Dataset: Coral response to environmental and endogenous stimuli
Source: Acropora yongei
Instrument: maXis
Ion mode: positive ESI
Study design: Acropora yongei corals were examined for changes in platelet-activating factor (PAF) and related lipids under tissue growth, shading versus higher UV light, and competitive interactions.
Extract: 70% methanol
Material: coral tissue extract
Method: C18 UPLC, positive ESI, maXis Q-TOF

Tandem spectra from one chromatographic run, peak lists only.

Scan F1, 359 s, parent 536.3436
m/z|intensité
73.1022|18
104.1059|100
123.0429|20
132.1022|81
133.1013|20
163.1541|18
167.0770|16
176.1174|17
193.0887|17
207.1321|18
234.1570|17
246.9690|14
252.1438|15
279.1187|15
293.1831|17
317.2064|19
322.2668|14
337.1982|17
339.1085|16
347.1227|15
354.1660|14
359.1988|15
379.2120|17
381.2338|19
387.2454|20
407.1991|14
410.0273|15
417.2562|17
419.8009|17
431.2628|17
433.1645|18
448.1805|16
448.2606|16
469.5502|20
477.3260|18
499.3375|17

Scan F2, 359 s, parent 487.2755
m/z|intensité
98.0680|18
104.1084|100
107.0840|14
111.0768|15
123.0827|17
132.1022|34
133.1019|19
137.1364|13
157.0777|17
180.9624|13
202.0594|12
215.0808|22
228.9964|18
246.0940|15
249.2260|13
260.9413|12
275.1133|14
275.2552|16
277.8666|13
280.1603|15
285.1323|14
288.0601|14
295.1594|15
307.0698|18
314.1619|20
319.1802|17
373.1672|13
376.8323|15
377.7717|15
386.2043|15
410.8820|19
431.2091|14
448.2859|13
455.2400|16
471.2811|14
485.2474|13

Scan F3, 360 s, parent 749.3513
m/z|intensité
195.1099|72
211.0573|72
265.1048|61
283.1528|66
335.1873|79
348.9604|71
365.1867|85
374.1480|72
381.1559|56
385.2504|74
386.2667|74
394.2950|75
421.1514|74
423.1551|69
433.2694|80
436.2322|59
479.2988|57
481.2702|61
483.8321|85
484.9972|72
488.8398|67
495.2276|82
507.8405|72
522.2299|79
523.2582|90
542.6784|85
587.3270|89
588.3395|61
589.9674|75
594.3356|57
596.3168|85
630.2416|100
636.2864|80
665.2742|87
721.4240|57
746.4780|80

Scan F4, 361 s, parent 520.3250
m/z|intensité
104.1104|17
140.1428|15
184.0751|100
185.0654|21
207.1349|18
217.1110|19
225.0799|21
233.1165|14
236.1504|15
240.0805|14
263.1222|18
275.1627|17
282.1958|14
283.1227|14
293.1761|15
303.1623|15
303.2039|14
319.1872|15
321.2242|14
332.8341|15
343.2328|23
354.2707|15
368.8468|16
387.2177|14
394.8762|16
407.1989|15
413.2370|15
415.3516|17
433.0085|14
437.8882|16
439.9479|14
443.0297|16
466.7338|14
502.3480|17
503.2673|18
518.3328|14

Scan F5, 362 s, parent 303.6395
m/z|intensité
104.1062|35
105.1131|26
107.0882|16
112.9893|20
121.0180|14
121.1012|15
124.9994|64
126.0031|13
128.9715|17
131.0795|14
139.0211|16
150.0395|14
158.0468|15
162.9500|15
169.0177|13
181.0283|32
184.0741|100
193.0443|14
201.0449|14
210.9662|23
213.1004|15
215.0631|16
217.9563|14
219.0801|14
222.0218|15
240.1001|77
240.9736|13
241.0977|15
244.9929|14
285.2395|13

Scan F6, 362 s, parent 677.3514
m/z|intensité
133.1018|82
146.9788|68
237.0679|74
245.1144|53
251.0292|83
270.9810|83
286.1545|53
316.0905|64
331.1803|63
331.9160|59
335.1835|78
348.2059|70
355.1852|64
380.1423|58
393.2207|72
405.1972|53
423.2245|63
490.7952|57
492.2866|68
499.2125|55
504.8175|59
507.2529|61
529.7745|53
531.2509|92
548.3163|55
565.3822|76
580.7800|66
582.3110|58
590.3442|72
591.3165|62
592.3139|72
600.9521|66
615.3565|57
617.4120|62
657.3871|61
675.3563|100

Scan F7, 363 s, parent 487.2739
m/z|intensité
143.0508|86
159.0190|67
163.0014|71
165.0993|57
181.0773|79
185.0463|83
217.0845|51
259.0733|100
279.0019|46
289.0434|51
291.9062|69
293.0702|47
309.0080|54
309.0814|65
313.1217|44
318.8634|82
321.2025|46
323.2316|85
325.2205|57
325.2492|81
331.1585|56
335.1215|85
342.1273|56
349.1943|50
356.2097|72
362.9801|79
365.1445|44
381.1012|53
397.2245|76
401.3723|61
403.2005|49
429.2395|61
437.0137|72
469.2348|68
484.3265|43
485.2818|53

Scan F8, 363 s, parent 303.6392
m/z|intensité
95.0815|17
104.1046|20
105.1036|18
109.1062|24
112.9925|17
115.0400|23
121.0968|18
133.1017|19
136.9358|23
137.0616|19
139.0281|18
145.9503|22
147.1115|19
149.0100|18
163.1056|21
163.1666|23
166.0622|18
168.9754|17
181.0318|32
184.0757|62
191.0392|18
204.9123|20
211.2045|17
212.2374|100
213.2456|20
229.2189|37
233.9131|22
244.0233|17
251.0954|19
255.0274|17
264.0687|24
265.1078|22
276.9149|19
277.0076|17
289.1077|19
293.6804|23

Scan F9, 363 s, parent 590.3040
m/z|intensité
104.1047|16
118.0739|17
119.0838|17
120.0871|16
121.1081|21
122.1063|15
129.0642|18
133.1109|16
135.1207|20
146.9821|100
155.1033|14
184.0735|74
191.0694|16
269.1444|17
289.2177|25
294.1478|18
303.2591|18
313.1217|14
327.1866|15
347.1816|17
369.2747|14
385.2732|39
387.2750|23
406.2946|14
407.2602|32
408.2466|14
426.9788|14
452.1829|17
469.3124|16
483.2496|14
503.2327|15
531.2519|89
532.2486|30
533.2522|21
571.3602|17
588.2376|15

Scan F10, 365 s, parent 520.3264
m/z|intensité
104.1079|52
119.0839|10
119.0991|11
135.0006|9
137.0944|10
145.0478|10
159.1196|10
163.1109|8
171.1167|10
173.0172|8
174.1395|11
175.1099|10
179.1704|12
181.0347|12
184.0741|100
185.0734|18
191.0367|12
197.1139|12
211.1991|9
227.1419|9
261.1214|11
291.1182|8
291.1759|9
295.1149|11
334.2444|9
359.2632|8
367.1862|8
375.1960|11
409.2176|11
413.2714|8
430.2962|9
444.2498|8
460.3106|8
475.2209|8
502.3240|9
520.3308|10

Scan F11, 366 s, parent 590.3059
m/z|intensité
104.1070|52
105.1105|5
146.9824|17
147.9870|3
173.0227|3
223.0933|3
239.1845|3
243.1063|4
246.0476|3
251.9230|3
269.2072|3
270.9440|3
301.1702|3
334.1613|3
362.2308|3
405.2905|3
407.2550|10
408.2608|3
487.2136|8
488.2339|4
505.1942|3
505.2547|3
513.3054|3
524.2112|3
528.3019|3
531.2513|100
532.2520|31
532.3625|3
533.2523|14
533.2943|3
534.2438|3
537.3149|4
550.3336|3
551.3450|3
554.2897|3
570.2968|3

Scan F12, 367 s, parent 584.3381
m/z|intensité
104.1025|9
106.0651|9
131.0915|13
138.0985|10
139.0144|9
148.0524|13
167.1081|9
179.0376|10
184.0717|24
241.0627|12
263.1324|10
282.1898|15
301.1633|12
304.1478|13
347.0899|9
367.2124|9
425.2560|16
437.2604|12
437.8266|9
481.2583|13
481.3312|11
483.2379|11
497.2059|11
513.2955|15
514.3171|15
524.3707|11
525.2781|100
525.4240|11
526.2874|37
527.1086|11
527.2837|13
544.4009|11
550.3262|9
551.3557|10
559.1733|9
582.2116|12

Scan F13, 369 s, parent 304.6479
m/z|intensité
97.9672|35
104.1073|29
105.0707|22
112.0117|22
112.9901|30
118.9208|16
124.9986|97
130.9974|26
136.9381|18
140.0245|19
162.9453|31
166.0607|17
181.0281|37
184.0727|100
185.1379|16
189.1236|17
192.9576|19
193.0825|20
200.1170|17
211.9921|17
213.0941|21
218.1320|18
226.0207|21
240.0990|78
241.0949|24
245.0888|16
248.1015|17
260.0410|16
264.0454|20
279.1309|20

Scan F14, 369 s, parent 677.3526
m/z|intensité
90.9793|93
211.1462|63
229.0497|73
249.0585|46
285.1211|48
289.9469|64
291.1511|61
295.1515|50
298.0992|81
319.2253|61
320.6563|69
323.1558|73
325.9020|83
336.2146|49
339.1366|63
341.1995|57
352.2198|71
359.2277|55
383.1700|67
397.1839|57
405.2161|51
423.2602|51
441.2373|46
464.8682|46
515.2569|48
523.2566|62
529.2144|52
533.2634|100
534.2682|48
537.3121|89
541.0876|75
549.1960|46
592.3026|89
592.3401|99
594.3580|57
674.3062|50

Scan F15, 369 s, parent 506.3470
m/z|intensité
104.1070|100
105.1136|14
107.0856|14
109.1093|15
119.0878|15
124.9985|14
155.0087|17
161.1338|15
166.0618|14
167.9238|13
169.1200|18
176.9576|15
184.0733|50
190.1705|13
207.0712|19
209.0779|13
217.1221|13
249.1088|15
263.1924|14
277.1262|13
279.1609|19
303.2029|13
350.8206|15
361.2296|27
363.2788|16
375.2794|14
381.8466|15
411.8089|14
422.8058|16
433.2339|16
439.2560|16
459.2214|14
463.2134|15
471.2534|13
503.2613|18
506.3483|37

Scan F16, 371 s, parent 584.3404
m/z|intensité
97.0615|7
104.1083|6
107.9672|6
109.0639|6
137.0594|7
185.1547|9
194.0106|7
195.1043|5
226.9648|7
239.0209|7
324.1521|5
327.2157|5
335.2310|5
351.2281|5
362.9083|8
368.1951|10
401.2171|7
405.1693|6
415.2136|7
425.2653|7
428.2137|7
436.8226|5
481.2504|9
482.2535|5
489.8259|5
514.3147|7
524.3240|6
525.1902|5
525.2827|100
526.2836|26
527.2878|16
528.3076|7
530.4391|5
545.3687|6
546.3796|5
564.3702|6

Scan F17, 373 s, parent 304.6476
m/z|intensité
104.1085|28
112.9890|27
117.0727|24
124.9990|31
125.0667|24
130.0815|27
139.0306|24
149.0321|28
151.0065|23
152.9595|24
158.0395|25
162.9495|26
167.0438|24
180.9571|35
181.0266|25
182.1181|24
184.0748|100
187.0744|24
189.0394|28
192.9568|24
197.0608|32
205.0550|24
215.0691|28
225.1457|25
226.0155|34
239.0918|24
240.0978|41
243.1276|28
244.1434|30
246.0423|25
247.0784|28
266.1104|24
273.0145|24
280.2502|25
296.0580|24
302.2794|24

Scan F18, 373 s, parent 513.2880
m/z|intensité
104.1084|63
135.1162|75
162.9508|59
177.1308|60
183.0997|81
184.0732|77
217.0437|84
222.1219|74
230.7555|60
249.0343|63
267.1210|59
269.1317|59
279.0554|53
283.9941|63
293.1830|62
295.9600|100
299.1871|59
303.8905|99
306.9547|58
311.1776|94
327.1834|60
337.1981|75
363.2611|67
378.1933|64
399.3180|56
419.2342|70
423.2821|67
424.7943|59
437.1931|75
437.2555|58
478.3125|55
480.3365|59
486.7873|67
495.1481|71
496.3578|68
511.3854|62

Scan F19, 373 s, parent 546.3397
m/z|intensité
104.1063|10
110.0701|10
115.9577|10
124.9999|8
151.1093|10
184.0747|100
185.0744|8
207.1349|9
214.0750|11
214.1245|9
239.1626|8
255.0881|7
261.1374|9
276.9218|8
277.1404|9
278.0656|11
291.1963|8
293.0467|10
305.1060|8
306.1323|11
318.8638|11
319.1517|9
321.2457|8
345.0715|8
353.9450|9
364.2556|8
364.2925|8
392.8541|9
460.3283|7
461.0331|8
478.2843|7
489.2801|8
489.3329|8
507.3296|8
528.3467|8
529.7841|8

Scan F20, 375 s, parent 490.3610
m/z|intensité
104.1066|100
105.1097|12
109.0993|6
127.1093|8
132.1036|41
133.1042|13
139.1175|8
171.1063|8
178.1069|9
179.1079|13
181.0534|7
184.0786|11
185.0817|8
191.0713|8
195.0044|14
196.0034|6
227.1599|6
234.1295|7
252.1448|6
258.1711|7
289.2198|7
313.2771|8
317.2489|6
332.2173|6
361.2271|7
373.1749|7
373.2325|8
383.1597|7
389.3238|6
397.1972|8
401.2931|6
434.2644|7
443.2729|7
472.3748|6
486.4668|6
487.2573|6

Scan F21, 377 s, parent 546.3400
m/z|intensité
101.0548|6
104.1079|35
123.1181|7
125.0001|12
131.0755|7
155.0169|7
165.0511|6
184.0759|100
187.0066|9
203.1815|7
205.1578|7
210.1219|7
215.1744|8
259.9524|7
260.8259|8
304.1997|6
305.2037|9
306.1362|6
306.2198|7
321.1035|8
340.2973|6
363.2923|13
372.1150|6
374.1178|8
392.2473|9
392.8506|8
404.8416|8
458.2994|7
460.2905|7
477.2453|7
483.3383|10
485.2610|9
491.2240|6
504.1257|8
543.2731|7
544.3264|9

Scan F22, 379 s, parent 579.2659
m/z|intensité
115.0333|8
149.0152|9
157.0205|8
167.0359|9
169.0482|7
173.0959|8
176.9928|9
177.0643|8
195.1018|11
203.0623|8
212.9834|7
225.9678|11
232.0090|9
249.0034|18
265.1311|7
289.0779|8
293.1288|9
298.0009|12
303.1661|7
305.0089|8
319.8919|8
335.2206|8
341.0527|11
342.0447|15
353.2676|100
353.3232|8
354.2683|9
357.1576|7
359.0746|10
377.2808|7
380.8738|7
407.2797|8
454.7775|8
461.2985|8
508.8193|10
576.3530|10

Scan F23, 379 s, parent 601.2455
m/z|intensité
107.9644|65
124.0850|66
159.0595|66
169.0560|52
175.1074|62
180.0694|52
181.0911|53
187.0146|51
193.0833|65
198.9703|90
205.2062|100
229.1609|64
254.8055|51
262.9223|79
289.1049|52
313.2738|53
318.1927|86
319.2195|66
321.2389|57
337.1801|62
343.0285|66
356.2518|64
357.2253|66
359.1576|75
361.2387|74
399.1752|62
410.9912|69
415.1655|60
419.2386|77
439.2390|51
461.1745|58
471.2037|53
492.2079|84
501.1673|57
583.2104|73
591.3224|66

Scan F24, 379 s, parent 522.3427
m/z|intensité
104.1127|9
123.0414|13
125.0045|12
168.1128|8
169.0845|12
171.0986|11
181.0214|9
183.8736|10
184.0724|100
185.0768|8
186.0769|10
189.1134|10
209.0903|14
220.1304|13
225.1489|11
236.1468|9
263.2032|10
277.1506|10
278.2285|11
282.9857|9
283.2235|9
320.9001|10
333.1541|10
363.2159|14
375.2579|11
377.2190|9
381.8677|10
401.1419|9
417.8787|10
421.8588|8
454.2217|10
454.2853|8
469.8007|11
475.2950|9
504.3579|11
520.3085|10

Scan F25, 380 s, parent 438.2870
m/z|intensité
98.9816|3
155.0103|11
266.2850|100
267.2888|28
268.2883|3
284.2941|26
285.3012|9
364.2604|3

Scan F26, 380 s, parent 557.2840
m/z|intensité
95.0874|8
98.9846|8
104.1064|9
109.0370|9
109.1007|14
111.0432|10
111.1146|16
112.1259|10
123.1147|14
125.0979|8
125.1340|10
165.0252|8
166.9998|8
169.2008|10
173.0618|8
173.1508|8
190.9965|14
196.1037|9
209.1189|9
221.2228|11
239.2372|50
257.2484|14
275.2476|9
313.2743|100
314.2769|25
316.2749|9
319.2229|8
325.7021|10
328.1093|11
328.1634|10
331.2873|8
340.1649|9
357.1762|10
386.6503|10
395.6678|11
486.2343|8

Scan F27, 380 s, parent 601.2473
m/z|intensité
121.1035|57
205.1291|81
209.0729|63
213.0339|54
213.1617|51
259.0545|56
270.9829|48
286.9734|47
307.1466|76
313.2102|51
325.0236|48
327.2303|63
343.2145|67
345.0252|57
346.0224|47
353.6681|64
361.0305|64
369.2332|50
379.2081|49
382.7352|50
393.1856|60
398.2531|51
399.2466|57
427.2674|61
440.7709|51
445.2571|100
458.2939|48
458.7755|64
478.7503|52
498.2302|64
500.2007|71
504.3263|57
528.2097|59
533.2529|72
553.1555|68
562.2592|51

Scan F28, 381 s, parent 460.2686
m/z|intensité
97.0243|2
120.9665|23
136.9302|5
146.0002|7
146.9958|3
158.9832|3
164.0139|2
176.9920|100
177.9986|6
195.0034|10
196.0117|2
210.9702|3
228.9873|4
252.9249|2
258.9327|2
266.2825|3
267.2894|2
299.2697|3
307.8864|3
308.9441|3
316.1227|3
337.2716|16
338.2755|5
345.2047|3
383.2259|2
391.1676|2
399.2307|13
399.9467|3
400.2293|2
417.2366|89
418.2423|22
419.2411|4
433.2004|2
437.1807|2
443.2436|6
451.3121|2

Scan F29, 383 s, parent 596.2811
m/z|intensité
110.0243|3
120.9665|13
121.0662|5
138.9742|3
146.9802|11
171.1009|3
171.1244|3
176.9925|6
181.1577|3
184.0732|5
193.0858|3
195.0060|4
207.9984|100
208.9998|5
218.1561|3
251.1183|4
262.0243|4
389.3030|63
390.3063|15
408.9716|3
411.2926|10
411.6928|3
412.2914|8
424.9417|3
467.1464|3
495.2407|3
507.2137|6
508.2081|4
509.2625|12
510.2614|5
526.2282|6
527.2233|3
535.2693|4
581.2021|3
594.3781|7
596.2891|8

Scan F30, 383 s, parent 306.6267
m/z|intensité
91.0529|25
98.9735|17
104.1090|16
105.0734|19
105.1077|19
107.0839|15
129.0687|17
136.9316|100
154.9411|32
174.9491|25
181.0276|32
184.0712|28
188.9763|17
189.0502|15
192.9610|61
202.0026|23
202.0649|17
204.0586|15
206.0592|21
207.9978|17
210.9704|51
211.9655|23
214.0399|16
228.9794|42
235.0947|31
273.1261|17
286.0165|17
299.0354|15

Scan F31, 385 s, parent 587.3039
m/z|intensité
104.1126|35
107.9674|34
124.0762|24
139.1060|25
177.1254|25
184.0737|100
185.0820|24
195.1020|24
199.0968|28
200.1547|28
211.0606|40
222.9803|29
223.1111|31
240.1057|28
245.1337|43
260.8839|24
264.9790|24
265.9875|27
285.0554|24
291.2274|30
295.0505|29
311.1360|31
331.2572|28
344.8503|24
358.3286|32
367.2021|29
389.1516|30
407.2399|27
421.7406|33
432.1525|31
446.2620|37
454.9986|27
477.2194|29
497.1615|26
517.3442|31
527.3006|25

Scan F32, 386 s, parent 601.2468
m/z|intensité
106.0651|59
128.9583|74
148.0839|60
185.0847|70
198.9743|97
217.1437|90
219.0689|81
233.1534|63
239.1137|70
250.9857|82
270.9865|58
280.1941|60
284.0349|69
285.0319|79
294.0429|79
325.1245|56
338.9112|85
343.0307|71
351.0424|74
378.9103|74
391.3021|63
407.2238|100
413.3350|56
431.2387|60
448.8260|60
462.9246|60
471.1954|60
479.2780|58
503.2951|55
507.2070|64
539.2310|77
567.3350|70
574.0958|56
583.3502|56
598.2587|86
598.7261|63

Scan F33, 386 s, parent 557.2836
m/z|intensité
95.0823|36
103.0775|19
109.0267|15
109.1000|40
111.0410|18
117.0880|17
119.0841|16
123.1134|34
135.1211|17
139.0379|16
141.1627|17
145.0193|16
151.1462|16
153.1247|19
207.9983|19
239.1261|18
239.2371|100
240.2448|16
241.2388|16
258.2578|17
273.1597|19
282.9860|16
295.1564|20
306.2025|16
307.1714|16
313.2743|95
314.2772|53
315.2816|36
335.1880|16
339.1494|18
348.2737|16
385.2903|16
387.2949|46
501.1187|16
513.8375|16
554.2522|16

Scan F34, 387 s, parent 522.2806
m/z|intensité
98.0227|12
104.1044|14
106.0635|100
106.0945|13
107.9693|11
110.9028|15
121.1145|12
123.0429|27
124.0738|14
139.1105|11
146.9765|12
160.1129|12
161.0940|16
184.0735|41
191.1028|11
200.0840|14
212.0938|19
215.1772|10
236.1437|11
261.1440|13
293.1695|12
312.1616|15
320.2265|13
349.2581|11
362.2682|11
371.1478|13
371.2130|10
372.8483|13
374.2407|11
414.8450|13
426.7040|18
431.3208|12
443.2542|31
452.2133|15
462.3290|14
491.7531|11

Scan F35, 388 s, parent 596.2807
m/z|intensité
104.1084|14
109.1015|8
120.9641|10
121.0997|5
123.1182|5
128.0333|6
131.0917|5
146.9839|15
149.0979|6
161.1371|6
176.9925|11
189.9897|11
195.0013|9
207.9985|68
217.1848|5
282.0348|12
283.0415|5
371.2211|9
372.2187|5
389.3040|23
390.3075|8
412.2917|7
429.2989|7
430.2992|7
491.2540|30
492.2541|20
507.2186|6
509.2644|100
509.3325|5
510.2716|30
510.3651|6
511.2664|6
525.2247|7
535.2866|46
536.2828|7
579.3003|6

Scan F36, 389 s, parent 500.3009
m/z|intensité
105.0672|14
106.0643|100
107.0681|14
123.0787|18
124.0754|42
124.9995|22
145.0672|14
157.0430|16
158.9617|19
181.0271|18
186.0363|30
189.0807|15
193.1222|12
194.9407|12
199.0356|14
204.0429|42
222.1223|14
235.2091|14
236.1532|15
243.0598|14
260.0689|51
261.0783|17
282.9859|17
300.0832|12
309.0928|19
311.1641|13
340.2020|13
355.1972|14
364.2182|15
398.2620|13
401.8640|12
405.2302|18
417.1023|18
435.3440|18
445.2683|22
457.3066|25

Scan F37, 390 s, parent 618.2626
m/z|intensité
147.0830|23
180.0643|13
183.0678|16
216.9949|21
223.1647|28
227.0974|17
235.0046|14
235.2031|15
263.1260|13
264.9564|16
295.1155|15
295.1531|14
297.0812|17
329.2176|14
332.1526|18
361.3829|16
368.1753|20
383.8970|17
430.2929|15
431.3132|14
433.3265|32
462.2014|14
475.2695|14
488.8454|14
511.2155|19
511.7961|17
512.2149|14
513.2456|65
514.2449|37
515.2419|13
531.2445|100
531.9174|15
532.2498|34
533.2355|15
535.1306|14
553.3250|15

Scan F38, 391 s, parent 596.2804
m/z|intensité
104.1045|9
120.9692|10
146.9839|9
173.1301|9
176.9914|18
189.9894|12
200.0927|10
208.0012|17
266.1497|8
290.1822|9
294.9068|10
299.2426|8
303.1490|8
309.1837|11
389.3029|9
392.3302|8
393.0953|8
396.8805|9
455.1174|8
461.1962|8
491.2599|37
491.3035|8
509.2661|100
509.3529|10
510.2691|30
514.7852|8
523.3685|8
535.2849|25
536.2676|12
536.7936|8
548.8350|8
552.2719|8
563.6198|9
578.2996|9
593.4056|9
594.3573|11

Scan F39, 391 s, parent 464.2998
m/z|intensité
107.9674|12
109.0620|12
124.9957|13
142.0294|16
155.0079|19
177.1015|14
222.0392|14
229.1442|15
230.1184|12
292.3012|100
293.1391|17
293.2998|16
295.0880|17
305.2212|13
307.1086|14
310.2029|22
310.3068|17
311.3081|15
312.0670|14
319.1949|14
324.0023|19
329.1091|16
331.3550|12
333.1833|16
359.0937|13
375.1233|19
375.2813|15
385.2238|12
387.1793|14
390.2805|15
407.2960|13
445.3124|29
446.3018|12
452.9293|12
462.2953|14
462.3552|19

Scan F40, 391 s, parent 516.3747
m/z|intensité
104.1059|100
123.0409|34
132.1016|36
140.0709|42
153.0508|40
156.0445|42
181.0280|45
185.0441|34
198.1213|44
209.0847|36
220.0355|32
233.0257|40
251.1970|52
261.0992|45
264.9336|33
276.0585|36
293.0506|43
309.1313|33
316.1125|40
337.8860|34
340.0845|33
353.2682|33
356.8871|43
357.8803|43
369.4287|37
381.1643|35
383.1135|39
403.2935|41
405.3103|39
414.8442|33
421.2462|33
459.2767|35
479.2823|43
499.3337|33
505.8297|38
514.6995|37
